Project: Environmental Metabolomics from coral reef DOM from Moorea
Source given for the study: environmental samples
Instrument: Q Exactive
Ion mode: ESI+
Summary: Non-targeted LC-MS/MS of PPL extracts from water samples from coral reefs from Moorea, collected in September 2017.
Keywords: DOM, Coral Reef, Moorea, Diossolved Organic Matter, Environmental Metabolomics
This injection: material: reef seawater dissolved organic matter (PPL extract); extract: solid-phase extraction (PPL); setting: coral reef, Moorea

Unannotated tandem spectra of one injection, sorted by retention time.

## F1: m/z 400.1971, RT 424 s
strong (>30%): 351.144 365.159 305.138 333.133 287.128 383.170 337.165 323.149 319.154 245.117

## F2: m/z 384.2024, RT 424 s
strong (>30%): 349.165 367.175 335.149 289.143 317.139 321.170 307.154 271.133 303.159 331.154

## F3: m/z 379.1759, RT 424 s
strong (>30%): 379.176 301.143 361.165 283.133 255.138 319.154 241.123 273.149 329.139 315.159

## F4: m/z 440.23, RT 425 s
strong (>30%): 405.198 345.170 405.153 373.167 327.159 423.154 387.180 391.132 345.133 391.183

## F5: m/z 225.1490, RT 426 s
strong (>30%): 109.101
medium (5-30%): 225.149 149.096 147.117 207.138 121.101 189.128 165.128 107.086 165.091

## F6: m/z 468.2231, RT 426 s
strong (>30%): 373.165 433.186 401.161 419.174 355.154 415.172 451.203 387.182 327.159 313.144

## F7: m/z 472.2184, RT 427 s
strong (>30%): 423.164 377.160 405.150 345.133 437.179 359.149 299.128 317.140 257.117 331.154

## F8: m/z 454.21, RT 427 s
strong (>30%): 419.162 359.149 437.176 419.209 299.127 391.172 387.139 341.176 405.151 313.143

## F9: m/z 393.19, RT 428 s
strong (>30%): 393.193 315.159 375.182 255.138 297.149 343.155 269.153 227.107 357.171 315.122

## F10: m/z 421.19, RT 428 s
strong (>30%): 421.185
medium (5-30%): 297.149 343.155 403.172 283.133 269.118 371.150 357.170 389.159 325.143

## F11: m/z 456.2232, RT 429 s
strong (>30%): 421.189 407.175 389.160 361.165 343.154 403.173 329.139 301.143 371.149 439.206

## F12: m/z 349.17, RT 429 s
strong (>30%): 331.154 271.133 243.138 303.159 289.144 285.149 229.122 317.141 331.191 171.117

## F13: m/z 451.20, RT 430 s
strong (>30%): 451.205
medium (5-30%): 419.175 433.185 401.159 447.348 355.154 211.111 173.096 373.165 327.160

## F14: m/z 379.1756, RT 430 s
strong (>30%): 379.175 301.144 319.155 255.139 287.085 241.123 283.133 361.165 157.101 273.149

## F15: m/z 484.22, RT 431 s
strong (>30%): 417.149 449.173 467.190 389.158 435.160 311.128 371.149 447.349 343.155 329.138

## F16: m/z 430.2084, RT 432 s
strong (>30%): 363.145 335.149 381.155 395.169 303.123 321.133 317.139 257.117 353.160 275.128

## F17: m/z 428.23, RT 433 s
strong (>30%): 361.166 393.193 315.160 379.139 333.133 379.177 333.171 393.153 375.183 343.155

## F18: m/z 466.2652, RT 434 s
strong (>30%): 245.139 111.044 187.097 431.228
medium (5-30%): 169.086 373.186 129.055 101.060 227.128 83.049

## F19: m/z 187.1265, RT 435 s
strong (>30%): 88.022 187.127
medium (5-30%): 83.086
weak (<5%): 142.069 105.048

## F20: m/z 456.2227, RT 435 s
strong (>30%): 361.165 407.174 389.161 301.144 329.138 421.186 375.183 343.155 347.149 283.133

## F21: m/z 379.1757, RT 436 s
strong (>30%): 379.175 301.144 255.138 329.139 361.166 241.123 315.159 283.133 273.149 259.133

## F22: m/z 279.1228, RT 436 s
strong (>30%): 155.070 247.097
medium (5-30%): 95.049 279.123 179.034 219.102 183.066 159.081 219.138 131.086

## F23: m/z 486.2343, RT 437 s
strong (>30%): 99.044 419.172 451.200 359.150 391.182 377.160 313.144 401.158 373.166 437.189

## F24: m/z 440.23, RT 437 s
strong (>30%): 405.197 345.171 327.160 373.167 387.180 391.183 391.131 405.153 359.187 345.133

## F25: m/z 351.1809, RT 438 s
strong (>30%): 351.180 333.171 273.149 231.138 287.165 305.175 259.133 255.138 227.144 159.117

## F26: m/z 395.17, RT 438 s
strong (>30%): 395.170 317.139 271.133 257.117 215.108 377.202 299.128 360.184 229.123 171.117

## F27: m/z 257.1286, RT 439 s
strong (>30%): 257.130 229.134 242.105 228.089 229.099
medium (5-30%): 212.107 200.094 241.098 201.139 184.112

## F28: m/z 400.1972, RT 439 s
strong (>30%): 365.160 351.144 333.134 305.139 383.171 287.129 337.164 323.150 259.134 273.113

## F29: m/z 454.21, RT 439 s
strong (>30%): 359.149 419.159 419.209 405.149 437.174 359.187 391.173 313.144 387.138 377.158

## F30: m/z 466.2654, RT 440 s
strong (>30%): 245.139 187.097 111.044 431.228
medium (5-30%): 373.186 169.086 129.055 101.060 227.128 83.049

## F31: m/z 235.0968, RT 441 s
strong (>30%): 139.039 235.097 175.076 147.081 111.044 203.071 119.086
medium (5-30%): 175.039 221.081 207.102

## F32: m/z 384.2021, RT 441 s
strong (>30%): 349.165 307.154 367.176 321.170 289.144 335.149 317.139 271.133 243.138 331.155

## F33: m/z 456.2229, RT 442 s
strong (>30%): 421.186 389.160 407.173 361.165 403.172 343.154 329.139 375.181 393.194 301.144

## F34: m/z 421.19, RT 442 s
strong (>30%): 421.184
medium (5-30%): 389.157 343.155 403.171 283.133 329.138 357.170 171.117 269.117 241.122

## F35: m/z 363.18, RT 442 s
strong (>30%): 363.181 205.098 345.170 285.149 257.154 299.164 243.138 317.175 171.117 197.133

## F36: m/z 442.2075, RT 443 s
strong (>30%): 393.152 375.141 407.164 347.149 287.128 425.177 361.163 329.175 407.209 365.160

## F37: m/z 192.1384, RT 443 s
strong (>30%): 192.138 119.049
medium (5-30%): 100.076
weak (<5%): 91.054

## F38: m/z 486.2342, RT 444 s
strong (>30%): 99.044 419.170 437.188 451.198 447.348 359.150 391.179 373.165 433.183 299.128

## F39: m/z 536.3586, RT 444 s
strong (>30%): 536.360 110.097
medium (5-30%): 448.342 518.348 447.346 88.076 519.231 121.065 93.070 95.049

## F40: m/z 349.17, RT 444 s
strong (>30%): 331.154 271.133 303.160 289.144 243.138 229.122 285.149 317.140 257.118 225.128

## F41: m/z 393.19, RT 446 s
strong (>30%): 393.193 315.159 297.149 375.181 255.138 269.152 241.123 157.101 301.143 269.120

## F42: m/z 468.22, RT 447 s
strong (>30%): 433.182 373.164 419.171 451.201 401.156 313.143 355.154 391.179 387.181 341.138

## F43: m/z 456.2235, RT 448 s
strong (>30%): 361.165 421.186 389.159 407.174 343.154 329.139 301.143 375.181 203.107 379.178

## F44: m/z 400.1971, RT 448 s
strong (>30%): 336.145 365.160 351.144 383.170 294.133 305.138 333.133 245.118 273.113 287.128

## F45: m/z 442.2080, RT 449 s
strong (>30%): 407.163 393.151 347.149 287.128 375.141 407.209 329.175 315.123 365.160 333.133

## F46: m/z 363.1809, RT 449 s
strong (>30%): 363.181 345.170 317.175 285.149 299.164 257.153 303.159 243.138 225.128 171.117

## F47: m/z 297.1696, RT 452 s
strong (>30%): 279.159 219.138 161.133 173.133 201.128 133.101 175.148 267.159 165.091 247.133

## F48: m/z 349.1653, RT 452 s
strong (>30%): 349.164 331.154 271.133 243.139 317.139 303.159 331.191 289.144 285.149 229.123

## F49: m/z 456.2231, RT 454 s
strong (>30%): 180.030 265.106 389.158 407.170 374.124 361.165 421.186 343.154 379.176 347.150

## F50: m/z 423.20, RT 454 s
strong (>30%): 327.159 285.149 345.170 299.164 313.143 271.133 157.101 387.182 317.139 405.192

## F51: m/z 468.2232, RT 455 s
strong (>30%): 433.179 373.164 419.169 401.157 451.196 355.154 327.159 295.132 359.148 313.144

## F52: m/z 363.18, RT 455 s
strong (>30%): 363.181 345.170 285.149 225.128 331.156 299.165 271.134 317.174 303.160 229.123

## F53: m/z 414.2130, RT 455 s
strong (>30%): 347.149 319.154 365.160 379.176 301.143 287.128 397.188 259.133 273.148 337.165

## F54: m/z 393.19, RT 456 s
strong (>30%): 393.192 315.160 255.138 361.165 375.180 297.149 343.155 241.123 269.154 287.165

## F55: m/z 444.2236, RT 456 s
strong (>30%): 377.160 395.175 317.139 349.166 409.188 271.133 331.155 359.150 363.142 299.128

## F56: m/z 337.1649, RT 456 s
strong (>30%): 337.164 259.133 319.154 217.123 231.138 171.117 305.139 157.102 213.128 277.144

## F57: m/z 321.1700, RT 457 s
strong (>30%): 321.170 303.159 243.138 275.165 187.112 257.155 261.148 229.123 261.113 145.102

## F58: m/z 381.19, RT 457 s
strong (>30%): 285.149 303.160 243.139 331.154 215.108 381.194 363.181 257.155 271.133 243.103

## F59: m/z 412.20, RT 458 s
strong (>30%): 363.144 377.159 317.139 377.197 395.165 349.165 335.149 299.164 317.175 345.133

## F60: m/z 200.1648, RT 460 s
strong (>30%): 81.070 95.086 147.117 85.065 165.128
medium (5-30%): 183.138 123.117 119.086 105.070 121.101

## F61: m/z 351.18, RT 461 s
strong (>30%): 351.180 333.170 273.149 213.128 255.138 291.159 287.164 245.117 231.138 305.175

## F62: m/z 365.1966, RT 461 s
strong (>30%): 347.186 287.128 365.198 199.112 287.164 259.133 171.117 315.159 157.101 305.138

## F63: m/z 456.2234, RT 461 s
strong (>30%): 407.171 361.165 389.160 343.154 421.185 329.139 379.176 439.196 347.150 283.133

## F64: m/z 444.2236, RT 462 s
strong (>30%): 377.160 395.174 349.166 317.139 331.154 335.149 409.187 299.129 271.134 359.147

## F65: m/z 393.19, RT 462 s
strong (>30%): 393.192 315.160 343.155 255.139 297.149 269.154 375.182 361.168 171.117 283.134

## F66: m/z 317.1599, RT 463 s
strong (>30%): 243.123 141.055 187.060 159.065 257.138
medium (5-30%): 97.065 197.117 239.127 285.133 123.044

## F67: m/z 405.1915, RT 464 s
strong (>30%): 405.191 327.160 387.180 281.154
medium (5-30%): 299.164 359.186 225.128 355.154 313.144 183.117

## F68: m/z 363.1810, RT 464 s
strong (>30%): 363.181 345.171 285.149 299.164 303.160 239.143 243.138 317.175 225.128 257.154

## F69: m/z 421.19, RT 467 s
strong (>30%): 421.185
medium (5-30%): 343.155 389.157 403.170 269.154 255.137 119.086 283.134 107.085 315.159

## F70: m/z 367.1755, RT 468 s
strong (>30%): 367.178 289.144 229.123 215.107 243.139 271.134 107.086 247.133 349.165 335.150

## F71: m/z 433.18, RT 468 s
strong (>30%): 433.186
medium (5-30%): 355.155 107.086 159.081 401.162 157.101 161.096 159.117 255.138 415.172

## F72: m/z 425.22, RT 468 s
strong (>30%): 329.175 269.118 107.086 93.070 185.096 255.102 199.112 95.086 121.065 157.102

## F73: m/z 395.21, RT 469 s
strong (>30%): 345.170 317.139 257.119 317.176 215.107 303.159 243.138 363.144 229.123 299.164

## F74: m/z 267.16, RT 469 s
strong (>30%): 165.091 235.133 207.138 267.160
medium (5-30%): 217.123 249.148 222.186 193.123 189.128 207.102

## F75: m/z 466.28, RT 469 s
strong (>30%): 448.270 466.281
medium (5-30%): 102.055 234.149 84.045 142.087 124.076 431.207 222.149
weak (<5%): 119.086

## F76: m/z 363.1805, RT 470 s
strong (>30%): 363.180 345.170 285.149 257.154 299.164 243.139 303.159 313.143 239.143 331.155

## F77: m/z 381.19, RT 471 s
strong (>30%): 303.160 381.193 285.149 331.153 243.138 349.166 271.133 363.181 173.096 313.146

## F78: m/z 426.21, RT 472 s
strong (>30%): 377.160 391.174 359.149 331.154 409.187 271.133 313.143 299.128 349.165 363.181

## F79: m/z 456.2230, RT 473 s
strong (>30%): 407.170 421.182 389.157 329.139 301.143 347.149 343.154 283.133 361.165 379.175

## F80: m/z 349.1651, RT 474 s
strong (>30%): 349.163 271.133 243.138 289.144 331.191 229.122 331.154 303.159
medium (5-30%): 317.139 285.148

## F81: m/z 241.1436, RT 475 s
strong (>30%): 209.117 191.107
medium (5-30%): 167.107 177.091 131.086 163.112 123.080 149.096 159.081 107.086

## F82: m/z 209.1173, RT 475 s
strong (>30%): 209.117 191.107 163.112 149.096 167.107 131.086
medium (5-30%): 84.960 177.091 107.086 123.080

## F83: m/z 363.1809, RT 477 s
strong (>30%): 363.180 345.170 285.149 331.155 303.159 257.154 299.164 225.128 313.143 267.138

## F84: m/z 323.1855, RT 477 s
strong (>30%): 245.154 231.102 227.143 145.101 273.148 185.133 159.117 245.117 157.101 203.107

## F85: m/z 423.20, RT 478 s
strong (>30%): 313.144 345.170 373.163 285.148 119.086 405.187 171.117 267.138 149.097 271.132

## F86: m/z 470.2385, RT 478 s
strong (>30%): 279.121 421.190 403.178 343.155 435.204 357.171 315.159 297.148 283.133 375.183

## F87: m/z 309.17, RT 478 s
strong (>30%): 231.139 309.170 291.160 277.143 171.117 121.101 217.123 249.149 133.101 145.101

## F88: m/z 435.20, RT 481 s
strong (>30%): 417.190 403.177 109.065 107.086 357.170 133.101 311.164 399.179 285.149 297.149

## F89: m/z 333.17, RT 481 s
strong (>30%): 333.169 287.164 315.159 273.149 255.139
medium (5-30%): 213.128 171.117 227.143 315.196 301.144

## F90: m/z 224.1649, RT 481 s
strong (>30%): 224.165 206.154
medium (5-30%): 164.107
weak (<5%): 163.099 152.107 178.122 150.091 136.076 107.086 99.044

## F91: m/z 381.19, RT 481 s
strong (>30%): 303.159 285.149 271.133 243.139 187.112 229.123 257.154 93.070 331.154 133.101

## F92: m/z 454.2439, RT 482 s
strong (>30%): 419.215 387.184 359.185 341.176 405.199 327.159 359.149 405.146 419.166 373.202

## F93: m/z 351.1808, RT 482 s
strong (>30%): 273.149 333.170 157.102 301.143 319.154 315.159 255.138 245.154 259.134 213.128

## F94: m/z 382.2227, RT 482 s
strong (>30%): 347.186 365.197
medium (5-30%): 301.179 273.185 319.190 291.195 147.117 305.138 139.076 283.169

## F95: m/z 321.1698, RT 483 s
strong (>30%): 321.170 303.159 243.138 261.149 289.144 201.127 275.164 215.143 173.096
medium (5-30%): 159.117

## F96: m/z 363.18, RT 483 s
strong (>30%): 363.180 345.170 285.149 303.159 317.175 257.154 299.164 271.169 267.138 211.112

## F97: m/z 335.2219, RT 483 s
strong (>30%): 317.211 305.211 243.138 335.222 299.201 173.133 219.138
medium (5-30%): 205.123 217.123 95.086

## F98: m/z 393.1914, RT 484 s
strong (>30%): 393.191 315.159 255.138 343.155 297.148 375.180 301.144 269.154 361.165 283.133

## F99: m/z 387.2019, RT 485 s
strong (>30%): 201.112 111.044 129.055
medium (5-30%): 387.204 115.075 143.070 169.086 83.049 161.081 227.128

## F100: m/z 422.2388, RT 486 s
strong (>30%): 201.112 245.138 111.044
medium (5-30%): 387.202 187.097 143.070 169.086 129.055 115.075 101.060

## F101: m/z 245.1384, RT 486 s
strong (>30%): 111.044 245.138 129.055 101.060
medium (5-30%): 187.097 83.049 169.086 147.065 163.076 95.086

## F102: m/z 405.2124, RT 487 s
strong (>30%): 201.112 111.044 245.139
medium (5-30%): 129.055 187.097 143.070 169.086 115.075 83.049 101.060

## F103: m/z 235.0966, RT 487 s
strong (>30%): 235.097
medium (5-30%): 161.060 175.076 95.049 123.044 147.081 204.078 119.086 109.029 133.065

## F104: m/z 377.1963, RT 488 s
strong (>30%): 377.196 359.185 299.164 81.070 345.170 327.159 157.101 239.143 257.154 281.153

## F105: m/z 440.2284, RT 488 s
strong (>30%): 405.192 373.165 345.170 391.178 423.206 363.182 327.159 377.198 285.148 331.154

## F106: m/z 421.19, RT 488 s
strong (>30%): 343.153 389.156 161.096 145.101 227.107 119.086 361.163 311.126 173.096 107.086

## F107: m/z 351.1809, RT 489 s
strong (>30%): 315.196 351.181 273.149 333.169 287.200 213.127 245.153 301.143 255.138 333.206

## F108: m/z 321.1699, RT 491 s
strong (>30%): 321.170 261.149 303.159 243.138 289.143 275.164 201.127 215.144 159.117 229.123

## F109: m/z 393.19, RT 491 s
strong (>30%): 393.194 315.160 283.133 269.154 301.144 361.166 255.139 375.181 343.155 297.149

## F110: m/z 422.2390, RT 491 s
strong (>30%): 201.112 111.044 245.138
medium (5-30%): 387.202 187.097 143.070 169.086 129.055 115.075 101.060

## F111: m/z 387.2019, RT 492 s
strong (>30%): 201.112 111.044 129.055
medium (5-30%): 169.086 387.204 83.049 115.076 143.070 227.128 161.081

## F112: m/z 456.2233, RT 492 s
strong (>30%): 407.168 389.155 421.183 361.165 301.143 379.175 329.139 389.198 439.195 343.154

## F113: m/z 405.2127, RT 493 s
strong (>30%): 201.112 111.044 245.139
medium (5-30%): 129.055 187.097 387.204 143.070 169.086 115.076 83.049

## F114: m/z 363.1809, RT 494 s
strong (>30%): 363.180 285.149 317.175 331.155 345.170 257.154 243.138 271.169 267.138 303.159

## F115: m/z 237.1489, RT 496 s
strong (>30%): 237.149 179.107 195.138 177.128 149.133
medium (5-30%): 159.117 83.086 121.101 107.086 111.044

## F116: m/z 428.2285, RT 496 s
strong (>30%): 379.176 333.170 361.165 301.143 393.191 315.159 273.148 241.123 283.133 255.138

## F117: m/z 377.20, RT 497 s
strong (>30%): 377.196 359.186 299.164 345.170 327.159 317.175 215.107 281.153 157.102 229.123

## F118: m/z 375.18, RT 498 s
strong (>30%): 375.179 315.159
medium (5-30%): 343.151 297.148 85.029 357.169 329.175 255.138 119.085 209.133
